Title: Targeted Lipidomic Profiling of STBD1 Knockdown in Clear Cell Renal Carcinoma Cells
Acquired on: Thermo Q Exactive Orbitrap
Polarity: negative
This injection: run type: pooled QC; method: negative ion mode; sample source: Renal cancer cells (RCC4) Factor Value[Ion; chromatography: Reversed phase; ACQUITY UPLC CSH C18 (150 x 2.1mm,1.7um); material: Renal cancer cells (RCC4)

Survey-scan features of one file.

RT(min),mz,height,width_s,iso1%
8.08,256.955,9.6e4,53,-
8.08,919.552,7.4e4,11,-
8.08,875.512,6.4e4,8,-
8.08,941.500,5.8e4,7,-
8.08,1081.486,5.3e4,18,-
8.08,311.223,3.2e4,6,-
8.10,1609.184,1.5e5,6,-
8.10,269.212,1.3e5,35,-
8.10,764.556,1.2e5,6,-
8.13,674.513,1.8e5,6,-
8.13,938.585,1.4e5,6,-
8.13,823.550,1.4e5,10,-
8.13,892.490,1.1e5,6,-
8.13,361.164,7.6e4,15,-
8.13,341.233,5.7e4,40,-
8.16,747.514,1.7e5,5,-
8.16,377.273,1.2e5,8,-
8.18,700.529,1.9e5,6,-
8.18,311.202,1.8e5,24,-
8.18,514.276,1.4e5,6,-
8.18,208.065,1.2e5,6,-
8.18,242.176,1.1e5,11,-
8.18,421.227,9.7e4,6,-
8.18,700.491,7.8e4,10,-
8.18,699.479,6.9e4,13,-
8.18,297.244,6.9e4,31,-
8.18,261.134,5.8e4,45,-
8.21,1489.171,8.5e4,8,-
8.21,944.562,8.3e4,14,-
8.21,690.507,7.7e4,11,-
8.21,887.509,7.0e4,11,-
8.21,491.360,5.2e4,27,-
8.24,631.334,1.3e5,5,-
8.24,621.306,1.1e5,6,-
8.24,221.154,1.1e5,35,-
8.24,997.523,1.0e5,11,-
8.24,1089.511,9.4e4,8,-
8.24,834.567,5.5e4,16,-
8.24,238.891,5.4e4,18,-
8.26,787.549,1.8e5,10,-
